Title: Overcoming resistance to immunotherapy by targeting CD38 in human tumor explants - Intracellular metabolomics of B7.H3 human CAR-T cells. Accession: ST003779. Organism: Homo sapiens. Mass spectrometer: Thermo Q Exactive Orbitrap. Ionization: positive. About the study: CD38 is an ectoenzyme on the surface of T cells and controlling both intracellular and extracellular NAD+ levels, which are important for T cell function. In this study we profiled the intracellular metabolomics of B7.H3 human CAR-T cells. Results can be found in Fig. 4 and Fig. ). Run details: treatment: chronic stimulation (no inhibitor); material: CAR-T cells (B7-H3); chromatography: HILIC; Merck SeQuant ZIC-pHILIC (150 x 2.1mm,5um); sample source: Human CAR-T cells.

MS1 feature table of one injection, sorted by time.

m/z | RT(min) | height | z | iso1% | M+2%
263.013 | 10.55 | 6.5e5 | - | - | -
216.098 | 10.55 | 4.3e5 | - | - | -
109.076 | 10.55 | 3.4e5 | - | - | -
174.040 | 10.55 | 3.2e5 | - | - | -
218.066 | 10.55 | 2.8e5 | - | - | -
271.104 | 10.55 | 2.5e5 | - | - | -
233.027 | 10.57 | 5.0e5 | - | - | -
248.042 | 10.59 | 7.4e5 | - | - | -
235.093 | 10.59 | 4.4e5 | - | - | -
164.056 | 10.59 | 3.6e5 | - | - | -
276.091 | 10.59 | 3.4e5 | - | - | -
287.001 | 10.59 | 3.1e5 | - | - | -
250.045 | 10.59 | 2.5e5 | - | - | -
271.027 | 10.61 | 1.5e6 | - | - | -
251.041 | 10.61 | 1.4e6 | - | - | -
228.098 | 10.61 | 8.2e5 | - | - | -
291.082 | 10.61 | 7.3e5 | - | - | -
296.098 | 10.61 | 5.3e5 | - | - | -
171.040 | 10.61 | 3.8e5 | - | - | -
236.077 | 10.61 | 3.8e5 | - | - | -
244.045 | 10.61 | 2.6e5 | - | - | -
248.088 | 10.61 | 2.3e5 | - | - | -
142.027 | 10.63 | 1.4e6 | - | - | -
127.050 | 10.63 | 1.2e6 | - | - | -
164.009 | 10.63 | 4.4e5 | - | - | -
268.103 | 10.63 | 3.4e5 | - | - | -
190.082 | 10.65 | 2.9e5 | - | - | -
212.103 | 10.67 | 3.5e5 | - | - | -
221.077 | 10.69 | 2.6e5 | - | - | -
201.051 | 10.71 | 5.1e5 | - | - | -
338.077 | 10.73 | 4.4e5 | - | - | -
284.135 | 10.73 | 4.1e5 | - | - | -
294.130 | 10.73 | 3.3e5 | - | - | -
361.086 | 10.73 | 3.3e5 | - | - | -
124.087 | 10.75 | 1.8e6 | 1 | 7 | -
145.061 | 10.75 | 9.0e5 | - | - | -
146.045 | 10.76 | 9.2e5 | - | - | -
161.056 | 10.76 | 4.2e5 | - | - | -
230.133 | 10.76 | 3.2e5 | - | - | -
265.130 | 10.76 | 3.1e5 | - | - | -
195.040 | 10.76 | 2.7e5 | - | - | -
218.004 | 10.76 | 2.6e5 | - | - | -
110.024 | 10.76 | 2.5e5 | - | - | -
335.074 | 10.82 | 7.1e5 | - | - | -
142.948 | 10.82 | 3.5e5 | - | - | -
273.072 | 10.84 | 5.9e5 | - | - | -
230.027 | 10.84 | 3.9e5 | - | - | -
712.222 | 10.84 | 3.3e5 | - | - | -
364.099 | 10.86 | 7.0e5 | - | - | -
261.121 | 10.86 | 3.8e5 | - | - | -
711.865 | 10.86 | 3.4e5 | - | - | -
244.079 | 10.86 | 2.3e5 | - | - | -
203.053 | 10.88 | 9.0e5 | - | - | -
712.080 | 10.88 | 4.9e5 | - | - | -
184.049 | 10.88 | 3.2e5 | - | - | -
339.104 | 10.90 | 2.2e6 | 1 | 14 | -
369.054 | 10.90 | 2.0e6 | 1 | 13 | -
710.036 | 10.92 | 6.8e5 | 1 | 33 | -
617.698 | 10.92 | 5.7e5 | - | - | -
430.110 | 10.92 | 3.3e5 | - | - | -
706.656 | 10.92 | 2.7e5 | - | - | -
906.008 | 10.92 | 2.4e5 | - | - | -
618.199 | 10.94 | 1.0e6 | - | - | -
293.098 | 10.94 | 9.0e5 | - | - | -
319.077 | 10.94 | 5.8e5 | - | - | -
567.970 | 10.94 | 4.4e5 | - | - | -
627.950 | 10.94 | 3.8e5 | 1 | 28 | -
560.926 | 10.94 | 3.4e5 | - | - | -
289.067 | 10.94 | 3.1e5 | - | - | -
212.085 | 10.94 | 2.8e5 | - | - | -
601.953 | 10.94 | 2.5e5 | - | - | -
385.028 | 10.94 | 2.5e5 | - | - | -
205.155 | 10.94 | 2.4e5 | - | - | -
746.099 | 10.94 | 2.4e5 | - | - | -
571.000 | 10.96 | 2.3e6 | 1 | 26 | 15
318.093 | 10.96 | 1.7e6 | 1 | 15 | -
194.085 | 10.96 | 9.0e5 | - | - | -
529.988 | 10.96 | 9.0e5 | - | - | -
705.940 | 10.96 | 6.7e5 | - | - | -
766.700 | 10.96 | 6.2e5 | - | - | -
766.624 | 10.96 | 4.6e5 | - | - | -
712.151 | 10.96 | 4.3e5 | 1 | 38 | -
212.087 | 10.96 | 3.2e5 | - | - | -
139.018 | 10.96 | 2.7e5 | - | - | -
823.597 | 10.96 | 2.3e5 | - | - | -
617.823 | 10.98 | 1.0e6 | - | - | -
447.068 | 10.98 | 6.6e5 | - | - | -
143.082 | 10.98 | 3.7e5 | - | - | -
830.844 | 10.98 | 3.4e5 | - | - | -
324.059 | 10.98 | 3.3e5 | - | - | -
705.797 | 10.98 | 3.1e5 | - | - | -
547.000 | 10.98 | 2.5e5 | - | - | -
618.074 | 11.00 | 1.4e6 | - | - | -
706.083 | 11.00 | 1.0e6 | - | - | -
428.037 | 11.00 | 6.6e5 | - | - | -
706.513 | 11.00 | 5.5e5 | - | - | -
766.777 | 11.00 | 4.4e5 | - | - | -
618.575 | 11.00 | 3.0e5 | - | - | -
226.180 | 11.00 | 2.7e5 | - | - | -
706.370 | 11.02 | 7.1e5 | - | - | -
551.954 | 11.02 | 4.8e5 | - | - | -
823.931 | 11.02 | 2.3e5 | - | - | -
712.009 | 11.04 | 6.9e5 | - | - | -
766.931 | 11.04 | 3.9e5 | - | - | -
346.088 | 11.06 | 7.4e5 | - | - | -
712.080 | 11.06 | 6.4e5 | - | - | -
441.146 | 11.06 | 4.8e5 | - | - | -
447.136 | 11.06 | 3.5e5 | - | - | -
711.937 | 11.06 | 3.5e5 | - | - | -
261.072 | 11.08 | 1.9e6 | 1 | 11 | -
617.949 | 11.08 | 1.7e6 | - | - | -
348.070 | 11.08 | 1.6e6 | 1 | 16 | -
706.227 | 11.08 | 9.6e5 | - | - | -
288.083 | 11.08 | 7.8e5 | - | - | -
618.325 | 11.08 | 6.8e5 | - | - | -
202.119 | 11.08 | 4.8e5 | - | - | -
766.854 | 11.08 | 4.7e5 | - | - | -
170.118 | 11.08 | 3.4e5 | - | - | -
376.135 | 11.08 | 3.3e5 | - | - | -
767.163 | 11.08 | 2.5e5 | - | - | -
823.763 | 11.08 | 2.4e5 | - | - | -
229.046 | 11.09 | 1.0e6 | - | - | -
185.092 | 11.09 | 7.8e5 | - | - | -
361.124 | 11.09 | 4.9e5 | - | - | -
766.546 | 11.09 | 3.4e5 | - | - | -
830.509 | 11.09 | 3.3e5 | - | - | -
448.120 | 11.09 | 2.9e5 | - | - | -
251.027 | 11.09 | 2.8e5 | - | - | -
618.450 | 11.11 | 4.6e5 | - | - | -
830.592 | 11.11 | 4.5e5 | - | - | -
319.161 | 11.11 | 3.7e5 | - | - | -
767.008 | 11.11 | 3.0e5 | - | - | -
159.077 | 11.11 | 2.3e5 | - | - | -
228.050 | 11.13 | 3.6e5 | - | - | -
830.676 | 11.13 | 3.6e5 | - | - | -
830.425 | 11.13 | 3.1e5 | 2 | 56 | -
274.056 | 11.15 | 1.8e6 | 1 | 14 | -
314.108 | 11.15 | 1.6e6 | 1 | 11 | -
405.010 | 11.15 | 1.4e6 | 1 | 10 | -
231.061 | 11.15 | 1.2e6 | - | - | -
422.036 | 11.15 | 7.9e5 | - | - | -
589.045 | 11.15 | 3.9e5 | - | - | -
130.098 | 11.15 | 3.8e5 | - | - | -
264.072 | 11.15 | 2.9e5 | - | - | -
363.056 | 11.15 | 2.4e5 | - | - | -
737.995 | 11.15 | 2.4e5 | - | - | -
304.066 | 11.15 | 2.3e5 | - | - | -
584.090 | 11.17 | 7.8e5 | 1 | 23 | -
200.056 | 11.17 | 2.8e5 | - | - | -
294.082 | 11.17 | 2.6e5 | - | - | -
226.056 | 11.19 | 2.8e5 | - | - | -
252.993 | 11.21 | 1.9e6 | - | - | -
481.124 | 11.21 | 1.6e6 | 1 | 20 | -
365.083 | 11.21 | 1.4e6 | 1 | 12 | -
291.082 | 11.21 | 8.2e5 | - | - | -
484.128 | 11.21 | 3.8e5 | - | - | -
268.967 | 11.21 | 3.4e5 | - | - | -
322.077 | 11.21 | 3.4e5 | - | - | -
469.001 | 11.21 | 2.5e5 | - | - | -
206.114 | 11.23 | 1.4e6 | 1 | 8 | -
231.011 | 11.23 | 9.6e5 | - | - | -
369.101 | 11.23 | 7.1e5 | - | - | -
482.108 | 11.23 | 3.9e5 | - | - | -
240.142 | 11.23 | 3.2e5 | - | - | -
276.196 | 11.23 | 2.6e5 | - | - | -
366.097 | 11.27 | 8.7e5 | 1 | 18 | -
291.130 | 11.27 | 7.2e5 | - | - | -
175.144 | 11.27 | 7.1e5 | - | - | -
112.087 | 11.27 | 7.0e5 | - | - | -
321.093 | 11.27 | 6.8e5 | 1 | 12 | -
330.030 | 11.27 | 2.3e5 | - | - | -
185.106 | 11.27 | 2.3e5 | - | - | -
181.009 | 11.29 | 1.1e6 | - | - | -
362.070 | 11.29 | 7.6e5 | - | - | -
317.062 | 11.29 | 7.0e5 | - | - | -
482.998 | 11.29 | 5.8e5 | - | - | -
266.161 | 11.29 | 4.2e5 | - | - | -
387.065 | 11.29 | 4.0e5 | - | - | -
292.114 | 11.31 | 5.7e5 | - | - | -
207.061 | 11.33 | 7.2e5 | - | - | -
233.125 | 11.33 | 5.5e5 | - | - | -
404.130 | 11.33 | 2.5e5 | - | - | -
335.072 | 11.35 | 6.8e5 | - | - | -
364.066 | 11.35 | 2.6e5 | - | - | -
258.061 | 11.37 | 1.3e6 | 1 | 12 | -
438.118 | 11.37 | 3.5e5 | - | - | -
305.098 | 11.40 | 2.5e5 | - | - | -
283.019 | 11.40 | 2.4e5 | - | - | -
280.043 | 11.42 | 2.7e5 | - | - | -
431.103 | 11.44 | 1.3e6 | 1 | 13 | 12
434.107 | 11.44 | 9.9e5 | - | - | -
243.144 | 11.44 | 4.1e5 | - | - | -
269.038 | 11.44 | 2.6e5 | - | - | -
253.130 | 11.44 | 2.3e5 | - | - | -
247.056 | 11.46 | 9.8e5 | - | - | -
427.096 | 11.46 | 8.6e5 | 1 | 20 | -
276.119 | 11.46 | 4.7e5 | - | - | -
277.103 | 11.50 | 9.1e5 | 1 | 15 | -
242.642 | 11.52 | 1.8e6 | - | - | -
356.967 | 11.52 | 2.8e5 | - | - | -
365.070 | 11.52 | 2.5e5 | - | - | -
408.107 | 11.54 | 5.8e5 | 1 | 20 | -
273.072 | 11.54 | 4.7e5 | - | - | -
274.975 | 11.54 | 3.1e5 | - | - | -
828.592 | 11.56 | 1.0e6 | - | - | -
710.935 | 11.56 | 2.8e5 | - | - | -
828.091 | 11.58 | 2.3e6 | 3 | 75 | -
621.445 | 11.58 | 2.3e6 | - | - | -
828.258 | 11.58 | 2.1e6 | 1 | 7 | -
621.570 | 11.58 | 1.6e6 | - | - | -
827.756 | 11.58 | 6.1e5 | - | - | -
313.064 | 11.58 | 5.4e5 | - | - | -
411.111 | 11.58 | 4.8e5 | - | - | -
291.082 | 11.58 | 3.4e5 | - | - | -
621.945 | 11.58 | 2.6e5 | - | - | -
993.307 | 11.58 | 2.6e5 | - | - | -
622.071 | 11.58 | 2.4e5 | - | - | -
831.754 | 11.58 | 2.4e5 | - | - | -
709.649 | 11.60 | 1.6e6 | 1 | 45 | -
290.146 | 11.60 | 4.6e5 | - | - | -
828.926 | 11.60 | 3.0e5 | - | - | -
394.091 | 11.60 | 3.0e5 | - | - | -
346.088 | 11.64 | 9.2e5 | 1 | 14 | -
304.162 | 11.64 | 4.6e5 | - | - | -
993.507 | 11.64 | 3.5e5 | - | - | -
710.365 | 11.66 | 2.3e6 | 1 | 4 | -
621.194 | 11.66 | 1.9e6 | 2 | 65 | -
337.136 | 11.66 | 6.4e5 | - | - | -
827.923 | 11.68 | 1.6e6 | - | - | -
710.508 | 11.68 | 1.2e6 | - | - | -
621.069 | 11.68 | 7.6e5 | - | - | -
621.820 | 11.68 | 6.5e5 | - | - | -
831.921 | 11.68 | 2.4e5 | - | - | -
293.102 | 11.72 | 1.8e6 | 1 | 9 | -
251.028 | 11.72 | 7.7e5 | - | - | -
712.221 | 11.72 | 6.0e5 | - | - | -
710.794 | 11.72 | 3.0e5 | - | - | -
267.002 | 11.72 | 2.3e5 | - | - | -
229.046 | 11.74 | 1.2e6 | 1 | 8 | -
205.155 | 11.74 | 2.8e5 | - | - | -
993.708 | 11.74 | 2.6e5 | - | - | -
712.009 | 11.74 | 2.3e5 | - | - | -
128.954 | 11.78 | 4.8e5 | - | - | -
311.113 | 11.78 | 4.5e5 | - | - | -
146.165 | 11.78 | 4.1e5 | - | - | -
309.166 | 11.81 | 1.1e6 | 1 | 13 | -
386.081 | 11.81 | 8.7e5 | 1 | 15 | -
712.364 | 11.81 | 5.4e5 | - | - | -
830.757 | 11.81 | 3.6e5 | - | - | -
369.054 | 11.87 | 1.4e6 | 1 | 12 | -
218.114 | 11.87 | 2.6e5 | - | - | -
238.038 | 11.87 | 2.5e5 | - | - | -
216.050 | 11.89 | 4.9e5 | - | - | -
186.040 | 11.89 | 3.3e5 | - | - | -
173.092 | 11.89 | 2.8e5 | - | - | -
712.650 | 11.89 | 2.4e5 | - | - | -
257.077 | 11.91 | 4.6e5 | - | - | -
195.077 | 11.91 | 4.3e5 | 1 | 20 | -
212.103 | 11.91 | 3.2e5 | - | - | -
277.103 | 11.91 | 3.1e5 | - | - | -
177.066 | 11.91 | 2.5e5 | - | - | -
260.040 | 11.91 | 2.5e5 | - | - | -
329.059 | 11.93 | 2.9e5 | - | - | -
310.087 | 11.95 | 1.7e6 | 2 | 23 | -
613.159 | 11.95 | 1.5e6 | 1 | 25 | 11
616.163 | 11.95 | 7.9e5 | 1 | 24 | 27
172.024 | 11.95 | 5.2e5 | - | - | -
267.119 | 11.95 | 4.2e5 | - | - | -
712.507 | 11.95 | 4.1e5 | - | - | -
289.067 | 11.95 | 3.8e5 | - | - | -
308.585 | 11.95 | 3.7e5 | 1 | 22 | -
641.150 | 11.95 | 3.4e5 | 1 | 20 | -
123.040 | 11.97 | 1.7e6 | 1 | 15 | 14
164.067 | 11.97 | 9.5e5 | 1 | 11 | 16
195.025 | 11.97 | 8.1e5 | 1 | 12 | 15
265.103 | 11.97 | 5.7e5 | - | - | -
247.056 | 11.97 | 4.9e5 | - | - | -
623.444 | 11.97 | 4.0e5 | - | - | -
217.046 | 11.97 | 3.5e5 | - | - | -
830.924 | 11.97 | 3.2e5 | - | - | -
547.973 | 11.97 | 3.0e5 | - | - | -
322.077 | 11.97 | 2.3e5 | - | - | -
265.067 | 11.99 | 6.3e5 | - | - | -
506.959 | 12.01 | 2.6e5 | - | - | -
484.977 | 12.03 | 1.1e6 | 1 | 11 | -
502.003 | 12.03 | 8.8e5 | 1 | 14 | -
319.077 | 12.03 | 6.9e5 | - | - | -
506.944 | 12.03 | 2.7e5 | 1 | 36 | -
193.134 | 12.03 | 2.5e5 | - | - | -
164.103 | 12.05 | 1.2e6 | 1 | 6 | -
188.116 | 12.05 | 6.0e5 | 2 | 17 | -
173.137 | 12.05 | 3.4e5 | - | - | -
375.224 | 12.05 | 3.4e5 | 1 | 20 | -
263.087 | 12.07 | 4.7e5 | - | - | -
156.949 | 12.07 | 3.8e5 | - | - | -
134.967 | 12.07 | 3.4e5 | - | - | -
245.077 | 12.07 | 2.5e5 | - | - | -
249.072 | 12.09 | 3.3e5 | - | - | -
212.103 | 12.09 | 2.9e5 | - | - | -
444.032 | 12.11 | 5.3e5 | 1 | 14 | -
201.040 | 12.15 | 6.3e5 | 1 | 8 | -
317.048 | 12.15 | 6.0e5 | - | - | -
284.197 | 12.15 | 3.4e5 | 1 | 20 | -
340.124 | 12.17 | 2.3e5 | - | - | -
142.939 | 12.20 | 5.8e5 | - | - | -
164.921 | 12.20 | 4.5e5 | - | - | -
215.016 | 12.28 | 1.1e6 | 1 | 7 | -
235.093 | 12.32 | 2.1e6 | 1 | 9 | -
483.993 | 12.32 | 6.7e5 | 1 | 11 | -
505.960 | 12.34 | 2.5e5 | - | - | -
389.033 | 12.50 | 5.0e5 | 1 | 17 | -
384.077 | 12.50 | 2.9e5 | - | - | -
357.250 | 12.50 | 2.7e5 | 1 | 22 | -
115.087 | 12.54 | 1.7e6 | 1 | 6 | -
319.077 | 12.56 | 5.2e5 | 1 | 13 | -
70.065 | 12.56 | 2.5e5 | - | - | -
144.102 | 12.74 | 1.8e6 | 1 | 8 | -
744.772 | 12.76 | 3.3e5 | - | - | -
744.863 | 12.76 | 2.9e5 | - | - | -
255.098 | 12.78 | 4.1e5 | 1 | 14 | -
744.590 | 12.78 | 3.2e5 | - | - | -
313.151 | 12.80 | 2.7e5 | - | - | -
261.121 | 12.84 | 4.5e5 | - | - | -
744.681 | 12.84 | 3.3e5 | - | - | -
309.079 | 12.94 | 1.2e6 | 1 | 8 | 4
523.999 | 12.96 | 7.5e5 | - | - | -
162.962 | 13.07 | 2.4e5 | - | - | -
988.586 | 13.09 | 2.3e5 | - | - | -
203.103 | 13.15 | 1.3e6 | - | - | -
100.087 | 13.21 | 2.2e6 | - | - | -
857.370 | 13.23 | 2.6e5 | - | - | -
90.055 | 13.25 | 8.1e5 | - | - | -
101.068 | 13.25 | 2.8e5 | - | - | -
714.392 | 13.29 | 3.9e5 | - | - | -
235.129 | 13.29 | 3.7e5 | - | - | -
73.076 | 13.29 | 2.3e5 | - | - | -
715.061 | 13.31 | 5.1e5 | - | - | -
88.087 | 13.31 | 4.7e5 | - | - | -
659.826 | 13.33 | 3.1e5 | - | - | -
388.175 | 13.33 | 2.8e5 | - | - | -
118.050 | 13.35 | 3.7e5 | - | - | -
159.077 | 13.35 | 2.4e5 | - | - | -
177.081 | 13.35 | 2.4e5 | - | - | -
130.086 | 13.37 | 1.5e6 | - | - | -
147.077 | 13.37 | 1.3e6 | 1 | 5 | -
128.954 | 13.37 | 1.1e6 | - | - | -
84.045 | 13.37 | 7.3e5 | - | - | -
89.071 | 13.37 | 5.8e5 | - | - | -
621.319 | 13.37 | 4.0e5 | - | - | -
779.975 | 13.37 | 3.2e5 | - | - | -
179.091 | 13.37 | 2.7e5 | - | - | -
178.085 | 13.37 | 2.7e5 | - | - | -
102.068 | 13.39 | 4.2e5 | - | - | -
262.140 | 13.43 | 2.1e6 | - | - | -
714.643 | 13.43 | 1.3e6 | - | - | -
714.476 | 13.43 | 8.3e5 | 2 | 82 | -
101.075 | 13.43 | 4.2e5 | - | - | -
179.048 | 13.43 | 3.9e5 | - | - | -
857.570 | 13.43 | 3.6e5 | - | - | -
659.671 | 13.45 | 2.6e5 | - | - | -
101.067 | 13.47 | 2.5e5 | - | - | -
715.144 | 13.47 | 2.5e5 | - | - | -
714.894 | 13.49 | 1.0e6 | - | - | -
779.792 | 13.51 | 6.4e5 | - | - | -
263.143 | 13.51 | 2.4e5 | - | - | -
714.727 | 13.53 | 1.4e6 | - | - | -
101.075 | 13.53 | 3.3e5 | - | - | -
659.980 | 13.53 | 3.1e5 | - | - | -
659.594 | 13.53 | 2.6e5 | - | - | -
84.081 | 13.57 | 3.1e5 | - | - | -
154.124 | 13.59 | 1.3e6 | - | - | -
779.519 | 13.59 | 7.8e5 | - | - | -
136.100 | 13.59 | 6.5e5 | - | - | -
137.117 | 13.59 | 6.0e5 | - | - | -
90.095 | 13.59 | 5.7e5 | - | - | -
154.130 | 13.59 | 3.9e5 | - | - | -
779.428 | 13.61 | 6.7e5 | - | - | -
199.091 | 13.61 | 4.8e5 | - | - | -
129.102 | 13.61 | 2.8e5 | - | - | -
779.610 | 13.63 | 7.5e5 | - | - | -
779.701 | 13.63 | 6.4e5 | - | - | -
857.371 | 13.63 | 3.2e5 | - | - | -
714.810 | 13.65 | 1.2e6 | - | - | -
659.903 | 13.65 | 3.4e5 | - | - | -
714.560 | 13.66 | 1.3e6 | - | - | -
779.337 | 13.66 | 4.1e5 | - | - | -
128.071 | 13.66 | 2.5e5 | - | - | -
779.884 | 13.68 | 3.4e5 | - | - | -
659.748 | 13.68 | 2.8e5 | - | - | -
248.124 | 13.70 | 8.6e5 | - | - | -
135.088 | 13.70 | 4.1e5 | - | - | -
344.059 | 13.72 | 1.1e6 | 1 | 14 | -
322.077 | 13.72 | 9.9e5 | 1 | 14 | -
144.077 | 13.72 | 3.4e5 | - | - | -
235.093 | 13.80 | 7.4e5 | - | - | -
205.118 | 13.86 | 3.5e5 | - | - | -
130.159 | 13.90 | 2.2e6 | - | - | -
709.792 | 13.92 | 3.8e5 | - | - | -
142.123 | 13.92 | 3.2e5 | - | - | -
779.973 | 13.92 | 3.1e5 | - | - | -
